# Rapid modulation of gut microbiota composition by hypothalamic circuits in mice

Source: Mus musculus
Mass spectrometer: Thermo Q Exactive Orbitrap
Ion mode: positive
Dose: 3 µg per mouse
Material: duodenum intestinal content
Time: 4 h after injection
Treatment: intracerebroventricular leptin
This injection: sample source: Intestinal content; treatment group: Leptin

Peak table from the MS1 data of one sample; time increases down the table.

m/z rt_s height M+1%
433.2441 138 1.6e5 -
394.1963 138 1.3e5 -
81.0470 138 1.2e5 -
226.1184 138 1.1e5 -
455.2492 138 9.7e4 -
542.3184 138 8.6e4 -
158.0963 138 8.0e4 -
148.0967 138 6.7e4 -
300.2894 138 4.1e4 -
126.0661 138 3.1e4 -
114.1276 138 3.0e4 -
217.1181 141 1.3e6 9
340.2304 141 4.2e5 -
496.3120 141 3.6e5 24
261.1441 141 2.0e5 -
277.0849 141 1.7e5 -
374.1628 141 1.5e5 -
189.1233 141 1.2e5 -
126.0913 141 1.1e5 -
314.1707 141 9.1e4 -
500.2535 141 7.9e4 -
337.2725 141 6.8e4 -
112.0757 141 5.9e4 -
385.2720 141 5.3e4 -
248.1139 144 9.0e5 -
357.2127 144 8.3e5 15
258.1445 144 8.3e5 11
836.5428 144 7.3e5 54
272.1601 144 5.3e5 -
427.2547 144 4.9e5 23
484.2759 144 3.2e5 -
445.2651 144 2.4e5 -
162.0760 144 2.3e5 -
335.1808 144 2.0e5 -
392.1910 144 1.9e5 -
450.2693 144 1.7e5 -
358.1969 144 1.5e5 -
468.2812 144 1.4e5 -
448.2530 144 1.3e5 -
176.0916 144 1.2e5 -
366.1753 144 1.1e5 -
812.5429 144 7.6e4 -
514.3227 144 6.6e4 -
439.2908 144 6.5e4 -
115.0865 144 6.2e4 -
453.2159 144 5.9e4 -
242.1384 144 5.4e4 -
125.0709 144 4.9e4 -
86.0235 144 4.7e4 -
408.3099 144 4.4e4 -
834.5269 144 4.3e4 -
377.3238 144 3.9e4 -
399.2597 148 1.4e6 20
359.1919 148 7.0e5 -
180.0879 148 3.2e5 -
480.2772 148 2.7e5 25
376.2185 148 2.2e5 -
486.2920 148 2.1e5 -
87.0634 148 1.9e5 -
441.2702 148 1.8e5 -
210.1487 148 1.7e5 -
418.2255 148 1.6e5 -
128.1069 148 1.5e5 -
304.1320 148 1.5e5 -
544.3129 148 1.4e5 34
388.1531 148 1.0e5 -
564.3585 148 8.5e4 -
457.2650 148 8.1e4 -
559.3777 148 7.9e4 -
208.0965 148 7.4e4 -
303.1912 148 7.1e4 -
391.1607 148 4.5e4 -
466.1975 148 4.3e4 -
71.0604 148 3.7e4 -
111.0917 148 3.4e4 -
123.0854 151 6.3e5 -
161.0920 151 1.6e5 -
557.3611 151 1.3e5 -
274.1281 151 1.1e5 -
147.0763 154 6.7e5 -
484.3128 154 6.2e5 18
256.1289 154 5.0e5 -
482.3294 154 3.6e5 -
129.0657 154 2.9e5 -
269.1856 154 2.8e5 -
540.3384 154 2.7e5 28
326.2069 154 2.4e5 -
573.3565 154 2.1e5 -
185.0919 154 1.7e5 -
434.2373 154 1.7e5 -
223.1690 154 1.3e5 -
524.3436 154 1.2e5 -
346.1426 154 1.0e5 -
626.3882 154 9.7e4 -
235.1691 154 8.3e4 -
556.3316 154 7.0e4 -
770.5681 154 6.3e4 -
446.2376 154 5.8e4 -
583.3808 154 5.6e4 -
387.2016 154 4.1e4 -
253.1793 154 4.1e4 -
274.1105 154 4.0e4 -
251.1850 154 3.6e4 -
145.1083 154 3.5e4 -
132.0767 154 3.4e4 -
203.1389 154 3.4e4 -
239.1640 154 3.1e4 -
403.2182 157 1.5e6 15
371.2283 157 1.3e6 15
529.2939 157 1.2e6 33
769.4810 157 5.5e5 46
321.1110 157 5.4e5 -
344.2175 157 5.0e5 -
156.1382 157 4.1e5 -
276.1008 157 3.3e5 -
332.1634 157 2.7e5 -
788.5424 157 2.7e5 44
202.1072 157 2.6e5 -
512.3074 157 2.5e5 -
442.2654 157 2.4e5 -
226.1435 157 2.0e5 -
320.1600 157 1.9e5 -
790.5579 157 1.7e5 46
303.1546 157 1.7e5 -
101.0419 157 1.7e5 -
318.1655 157 1.6e5 -
411.2596 157 1.6e5 -
420.2447 157 1.5e5 -
315.1368 157 1.5e5 -
401.2390 157 1.2e5 -
348.1469 157 1.2e5 -
173.0848 157 1.1e5 -
375.1684 157 1.1e5 -
284.1602 157 9.4e4 -
512.2677 157 8.6e4 -
397.2436 157 8.6e4 -
666.3846 157 7.4e4 -
425.2755 157 6.8e4 -
473.2391 157 6.1e4 -
267.1715 157 5.5e4 -
436.2538 157 4.9e4 -
210.1124 157 3.1e4 -
134.0811 157 3.0e4 -
189.0868 161 1.3e6 10
300.1913 161 4.2e5 15
130.0498 161 3.7e5 -
121.0722 161 2.7e5 -
114.0550 161 2.5e5 -
139.0501 161 1.6e5 -
234.1333 161 1.1e5 -
628.4047 161 1.0e5 -
340.2588 161 1.0e5 -
150.0772 161 8.0e4 -
534.3089 161 6.3e4 -
548.3245 161 4.8e4 -
81.0483 161 4.6e4 -
93.0447 161 4.4e4 -
510.3281 164 6.3e5 28
513.2984 164 5.0e5 27
430.2947 164 3.7e5 -
433.2412 164 3.3e5 -
448.3050 164 3.2e5 -
367.1526 164 2.7e5 -
152.0541 164 2.3e5 -
438.2690 164 1.7e5 -
294.0824 164 1.7e5 -
282.0824 164 1.4e5 -
346.1963 164 1.4e5 -
348.1834 164 1.2e5 -
529.3294 164 1.1e5 -
746.5682 164 7.9e4 -
416.2133 167 8.4e5 21
447.2594 167 3.2e5 -
316.1863 167 2.9e5 -
498.3239 167 2.6e5 39
83.0398 167 2.2e5 -
245.0950 167 2.2e5 -
696.4292 167 1.5e5 -
171.0761 167 1.4e5 -
403.2007 167 8.3e4 -
502.2685 167 6.3e4 -
129.1021 167 5.8e4 -
388.2073 167 5.4e4 -
659.3390 170 1.5e6 30
627.3668 170 8.9e5 41
294.2058 170 8.0e5 -
201.1231 170 4.6e5 -
162.0754 170 1.8e5 -
462.2324 170 1.6e5 -
175.1072 170 1.5e5 -
199.1076 170 1.3e5 -
380.1921 170 1.0e5 -
415.2177 170 7.5e4 -
494.2568 170 7.4e4 -
106.0524 170 7.2e4 -
146.1175 170 5.9e4 -
81.0252 170 4.6e4 -
661.3550 174 1.6e6 33
184.0602 174 1.5e6 9
116.0527 174 1.5e6 -
163.0556 174 1.4e6 -
114.0371 174 1.4e6 -
167.0685 174 1.3e6 10
290.1163 174 1.0e6 -
165.0618 174 9.1e5 -
122.0269 174 8.2e5 -
88.0392 174 7.8e5 -
203.0845 174 5.4e5 -
327.1003 174 4.6e5 -
203.1025 174 4.2e5 -
229.1180 174 3.5e5 -
67.0418 174 3.4e5 -
86.9894 174 2.8e5 -
167.0644 174 2.3e5 -
431.2318 174 2.3e5 -
146.0353 174 2.2e5 -
378.1684 174 2.2e5 -
428.2496 174 1.9e5 -
178.0533 174 1.2e5 -
144.0475 174 1.1e5 -
327.1657 174 9.8e4 -
212.0915 174 9.1e4 -
157.0968 174 8.8e4 -
104.9999 174 8.1e4 -
166.0499 174 8.0e4 -
569.3651 174 6.3e4 -
142.0862 174 5.5e4 -
136.1121 174 4.6e4 -
97.0760 174 4.2e4 -
68.0494 174 4.1e4 -
482.2930 177 1.4e6 30
675.3335 177 9.9e5 37
118.0861 177 9.1e5 -
500.2483 177 8.5e5 -
343.1968 177 7.4e5 -
84.0573 177 6.8e5 -
162.0408 177 2.8e5 -
371.1917 177 2.4e5 -
402.4084 177 2.0e5 -
470.2968 177 2.0e5 -
226.1070 177 1.7e5 -
383.2282 177 1.4e5 -
369.2123 177 1.3e5 -
166.1220 177 1.1e5 -
468.2810 177 1.0e5 -
80.0368 177 4.8e4 -
233.1129 180 1.0e6 -
272.1600 180 8.2e5 -
170.1172 180 7.7e5 -
102.0913 180 6.8e5 -
108.0681 180 5.8e5 -
312.3618 180 5.7e5 -
215.1024 180 5.1e5 -
210.1485 180 4.8e5 -
120.0654 180 3.4e5 -
375.1292 180 2.1e5 -
147.0761 180 1.8e5 -
182.9851 180 1.4e5 -
108.0807 180 1.3e5 -
101.0709 180 8.8e4 -
286.1757 183 3.5e5 -
126.0548 183 1.7e5 -
318.3150 187 1.2e6 -
304.1614 187 7.4e5 -
110.0199 187 4.0e5 -
283.1029 187 1.9e5 -
162.1273 187 1.1e5 -
155.0814 187 8.5e4 -
92.0368 187 7.9e4 -
91.0514 190 1.6e6 8
134.0953 190 1.3e6 -
290.2841 190 1.0e6 -
91.0505 190 6.1e5 -
91.0496 190 3.4e5 -
375.1869 193 4.9e5 -
227.1022 193 1.4e5 -
288.1546 193 1.4e5 -
423.2595 193 1.0e5 -
143.0814 193 5.8e4 -
226.1183 193 3.3e4 -
514.2828 196 1.4e6 35
303.1698 196 1.1e6 16
496.2719 196 9.9e5 35
74.0964 196 7.5e5 -
371.2282 196 5.3e5 19
212.1391 196 1.7e5 -
286.1397 196 1.0e5 -
537.2984 196 6.7e4 -
103.0631 199 5.8e5 -
560.3362 199 3.4e5 -
92.0020 199 2.3e5 -
300.1915 199 2.1e5 -
408.3099 199 1.7e5 -
78.0661 199 1.4e5 -
152.0706 199 1.3e5 -
166.0416 199 1.2e5 -
179.0634 199 9.0e4 -
71.0827 199 8.3e4 -
198.1236 199 7.1e4 -
245.1491 199 6.4e4 -
144.1018 199 6.3e4 -
289.1385 199 4.4e4 -
464.2487 199 4.3e4 -
201.0868 202 1.9e5 -
270.3152 202 1.2e5 -
207.0569 202 1.1e5 -
81.0420 202 9.5e4 -
401.2024 202 7.9e4 -
224.0834 206 1.1e6 -
529.2938 206 6.9e5 29
320.1269 206 5.1e5 -
480.2774 206 4.2e5 27
368.3517 206 3.9e5 32
256.2994 206 2.3e5 -
370.3674 206 2.3e5 -
114.0371 206 1.7e5 -
171.1207 206 1.3e5 -
698.3533 206 1.0e5 -
90.0913 209 1.4e6 -
342.3361 209 1.1e6 18
74.0964 209 7.9e5 -
283.1032 209 6.8e5 -
82.0480 209 6.6e5 -
190.0708 209 5.2e5 -
366.3360 209 4.7e5 29
357.2127 209 4.0e5 17
340.3204 209 3.6e5 22
240.0355 209 3.4e5 -
498.2882 209 3.0e5 -
486.2329 209 2.6e5 -
130.0498 209 2.3e5 -
397.2440 209 2.0e5 -
320.2942 209 1.7e5 -
364.1863 209 1.3e5 -
714.5054 209 1.2e5 -
136.1120 209 1.0e5 -
113.0708 209 1.0e5 -
176.0375 209 9.8e4 -
462.2665 209 9.6e4 -
742.5365 209 8.8e4 51
220.1000 209 6.8e4 -
513.2993 209 6.4e4 -
139.0865 209 5.0e4 -
71.0604 209 4.9e4 -
81.0252 209 4.5e4 -
134.0269 209 4.4e4 -
80.0368 209 4.3e4 -
716.5198 209 4.1e4 -
109.0715 209 3.9e4 -
400.1420 209 3.8e4 -
514.3220 209 3.8e4 -
387.1690 209 3.5e4 -
171.0763 209 3.2e4 -
128.0817 209 3.2e4 -
180.1381 212 5.8e5 10
104.0528 212 3.1e5 -
148.0603 212 3.1e5 -
328.2476 212 2.8e5 -
395.1666 212 1.8e5 -
367.2374 212 1.6e5 -
302.1705 212 1.5e5 -
140.0535 212 1.4e5 -
257.1492 212 1.3e5 -
656.3968 212 1.2e5 -
240.1590 212 1.1e5 -
232.1806 212 1.1e5 -
413.2389 212 1.0e5 -
244.1288 212 1.0e5 -
256.2631 212 9.6e4 -
373.2075 212 8.7e4 -
126.0661 212 5.4e4 -
294.2058 212 5.2e4 -
345.1761 212 5.2e4 -
298.1755 212 4.3e4 -
150.0550 212 3.3e4 -
226.1435 215 4.2e4 -
353.0830 219 8.5e5 11
358.3309 219 5.1e5 24
140.0705 219 3.2e5 -
343.1970 219 3.1e5 11
286.1393 219 2.2e5 -
228.2320 219 1.5e5 -
454.2657 219 1.4e5 -
331.1606 219 1.3e5 -
272.1124 219 1.2e5 -
486.2915 219 1.1e5 -
290.1230 219 6.6e4 -
240.1955 219 6.1e4 -
162.0528 219 4.7e4 -
414.3724 222 1.1e6 29
428.3882 222 9.7e5 30
482.2931 222 8.8e5 28
115.0501 222 6.1e5 -
257.1128 222 5.3e5 -
230.2476 222 4.6e5 -
632.3568 222 3.5e5 -
426.3725 222 2.9e5 31
393.1509 222 2.1e5 -
154.1225 222 1.8e5 -
442.3674 222 1.3e5 -
